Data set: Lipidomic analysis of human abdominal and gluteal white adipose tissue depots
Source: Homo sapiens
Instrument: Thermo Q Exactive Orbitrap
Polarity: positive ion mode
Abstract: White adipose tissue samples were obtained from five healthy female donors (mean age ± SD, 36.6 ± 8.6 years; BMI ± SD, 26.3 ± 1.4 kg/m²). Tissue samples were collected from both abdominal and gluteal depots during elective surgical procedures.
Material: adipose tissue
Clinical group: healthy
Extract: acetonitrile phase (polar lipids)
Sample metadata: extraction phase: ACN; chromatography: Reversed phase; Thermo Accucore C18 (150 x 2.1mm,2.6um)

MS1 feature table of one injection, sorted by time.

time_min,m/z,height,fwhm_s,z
19.43,818.782,4.7e4,13,-
19.48,922.788,2.1e5,21,1
19.48,927.743,1.7e5,24,1
19.48,950.804,7.4e4,16,-
19.56,514.877,8.3e4,843,-
19.56,358.151,7.0e4,874,-
19.61,893.701,5.1e5,32,1
19.61,841.669,3.5e5,27,1
19.61,659.515,5.4e4,53,-
19.61,575.849,5.4e4,178,-
19.70,683.602,1.5e5,19,1
19.70,728.660,1.2e5,11,-
19.70,877.804,6.3e4,40,-
19.70,407.284,5.5e4,40,-
19.70,298.246,5.2e4,120,-
19.70,670.563,4.7e4,19,-
19.70,371.886,4.6e4,37,-
19.70,363.172,4.3e4,27,-
19.74,919.717,3.7e5,19,1
19.74,815.655,2.3e5,19,1
19.74,926.819,1.3e5,19,1
19.74,721.554,1.1e5,11,-
19.74,802.690,6.3e4,16,-
19.74,698.594,6.1e4,69,-
19.74,271.190,5.6e4,273,-
19.74,429.844,5.1e4,37,-
19.74,269.175,5.0e4,37,-
19.74,862.750,4.9e4,13,-
19.74,601.524,4.9e4,40,-
19.83,341.233,5.4e4,29,-
19.87,839.753,6.8e4,173,-
19.87,356.389,6.0e4,58,-
19.87,479.107,5.6e4,45,-
19.92,768.709,5.9e5,16,1
19.92,773.664,4.7e5,13,1
19.92,948.803,1.0e5,11,-
19.92,507.139,8.9e4,848,-
19.92,953.758,8.8e4,11,-
19.92,400.828,5.8e4,27,-
19.96,709.516,6.2e4,42,-
19.96,896.802,5.8e4,21,-
19.96,432.919,5.2e4,42,-
20.01,409.273,5.0e4,21,-
20.01,913.788,4.4e4,19,-
20.01,289.178,4.4e4,26,-
20.05,553.461,6.4e4,45,-
20.05,295.212,5.5e4,77,-
20.09,922.788,3.0e5,13,1
20.09,927.743,2.8e5,13,1
20.09,943.716,6.8e4,11,-
20.09,290.867,6.7e4,50,-
20.09,282.280,5.4e4,24,-
20.09,251.164,4.5e4,13,-
20.14,839.712,3.8e5,37,1
20.14,891.743,1.3e5,16,-
20.14,833.243,4.8e4,19,-
20.18,834.756,4.6e5,37,1
20.18,886.789,1.5e5,18,1
20.23,855.686,6.9e4,21,-
20.23,582.864,5.6e4,224,-
20.23,372.067,5.5e4,53,-
20.23,396.908,5.4e4,21,-
20.23,476.331,5.2e4,42,-
20.23,267.159,5.2e4,237,-
20.23,542.929,5.1e4,40,-
20.27,860.772,3.6e5,18,1
20.27,865.727,2.7e5,32,1
20.27,732.601,2.2e5,16,1
20.27,950.815,8.1e4,27,1
20.27,312.254,5.4e4,186,-
20.31,737.556,4.6e5,16,1
20.31,814.699,2.1e5,45,-
20.36,845.801,6.3e4,58,-
20.36,570.438,5.8e4,34,-
20.40,924.803,3.4e5,21,1
20.40,929.759,3.0e5,19,1
20.40,945.733,6.8e4,11,-
20.40,816.706,5.2e4,37,-
20.45,370.296,5.9e4,328,-
20.45,314.278,5.6e4,29,-
20.49,898.788,3.7e5,16,1
20.49,903.743,3.0e5,16,-
20.49,378.901,1.1e5,826,-
20.49,516.391,5.1e4,32,-
20.53,808.740,4.7e5,45,1
20.53,813.695,3.8e5,45,-
20.53,782.724,3.3e5,19,1
20.53,788.682,1.6e5,42,-
20.53,255.979,5.2e4,62,-
20.58,571.429,6.7e4,45,-
20.62,439.151,1.2e5,918,-
20.62,601.524,7.0e4,535,-
20.62,470.334,6.2e4,72,-
20.62,261.093,5.7e4,83,-
20.67,928.833,3.9e5,13,1
20.71,357.148,3.5e5,971,-
20.71,299.222,6.5e4,321,-
20.71,670.563,5.9e4,285,-
20.76,425.135,1.6e5,920,-
20.76,461.328,6.9e4,131,-
20.76,333.335,6.2e4,88,-
20.76,371.885,6.1e4,91,-
20.76,699.598,5.4e4,174,-
20.76,319.225,5.1e4,35,-
20.76,427.246,4.9e4,70,-
20.80,903.818,4.2e5,27,1
20.80,926.817,1.9e5,22,1
20.80,931.773,1.6e5,24,1
20.80,343.132,1.5e5,1043,-
20.80,947.730,1.4e5,16,-
20.80,493.123,1.2e5,912,-
20.80,426.219,5.9e4,75,-
20.80,488.957,5.9e4,98,-
20.80,457.276,5.8e4,22,-
20.80,502.411,5.3e4,77,-
20.80,255.196,5.3e4,189,-
20.80,335.221,4.9e4,30,-
20.80,402.358,4.7e4,24,-
20.85,843.685,4.3e5,16,1
20.85,769.528,3.5e5,14,1
20.85,764.573,1.6e5,14,-
20.85,269.175,6.2e4,56,-
20.85,414.184,5.5e4,99,-
20.94,730.585,5.4e5,16,1
20.94,713.558,2.1e5,14,1
20.94,751.514,9.9e4,11,-
20.94,659.483,5.9e4,24,-
20.94,337.217,5.6e4,27,-
20.94,282.280,5.5e4,46,-
20.99,295.212,6.1e4,62,-
21.03,411.120,7.8e4,826,-
21.08,888.804,3.6e5,16,1
21.08,893.758,2.5e5,16,1
21.08,817.670,1.2e5,13,-
21.08,846.487,5.1e4,14,-
21.08,638.310,4.8e4,24,-
21.12,283.227,5.7e4,58,-
21.12,565.820,4.5e4,24,-
21.16,251.164,5.7e4,21,-
21.16,974.814,5.2e4,37,-
21.21,862.788,5.6e5,18,1
21.21,867.744,4.9e5,16,1
21.21,964.786,5.4e4,18,-
21.21,643.836,5.2e4,18,-
21.25,312.254,5.7e4,29,-
21.25,290.867,5.3e4,27,-
21.25,420.969,4.4e4,18,-
21.25,281.212,4.3e4,11,-
21.30,561.111,7.3e4,675,-
21.30,672.527,5.4e4,35,-
21.30,427.247,5.0e4,24,-
21.34,522.386,6.0e4,59,-
21.34,550.219,4.4e4,18,-
21.38,432.919,5.4e4,56,-
21.38,264.929,4.5e4,34,-
21.43,836.772,4.7e5,26,1
21.43,841.728,4.1e5,24,1
21.43,557.864,5.5e4,24,-
21.43,816.570,5.4e4,79,-
21.43,497.832,4.7e4,24,-
21.43,270.316,4.6e4,26,-
21.47,263.165,5.7e4,45,-
21.47,698.594,5.6e4,77,-
21.47,402.359,4.4e4,16,-
21.56,571.429,5.7e4,96,-
21.56,659.483,5.4e4,16,-
21.56,516.391,5.4e4,16,-
21.56,311.127,4.6e4,21,-
21.60,930.849,3.3e5,16,1
21.60,928.835,1.8e5,16,1
21.60,896.798,8.3e4,107,-
21.60,457.276,5.4e4,93,-
21.65,810.756,4.0e5,37,1
21.65,815.711,3.0e5,48,1
21.65,933.790,1.6e5,16,1
21.65,774.275,5.7e4,200,-
21.65,298.246,4.6e4,40,-
21.69,659.516,5.6e4,101,-
21.69,341.269,5.3e4,37,-
21.69,372.067,4.9e4,50,-
21.74,905.834,4.8e5,21,1
21.74,949.746,1.6e5,13,-
21.74,577.520,1.1e5,27,-
21.74,761.222,5.8e4,40,-
21.74,341.233,5.7e4,187,-
21.74,376.307,5.6e4,128,-
21.74,295.212,5.6e4,40,-
21.74,542.929,5.3e4,24,-
21.78,270.215,6.4e4,288,-
21.78,476.331,6.0e4,98,-
21.78,313.098,5.8e4,96,-
21.78,460.293,5.5e4,21,-
21.78,820.740,5.2e4,19,-
21.82,303.158,4.6e4,24,-
21.82,299.147,4.4e4,32,-
21.92,335.257,4.2e4,32,-
21.96,871.716,4.4e5,16,1
21.96,862.750,5.0e4,21,-
22.00,855.830,6.9e4,517,-
22.00,420.969,5.5e4,27,-
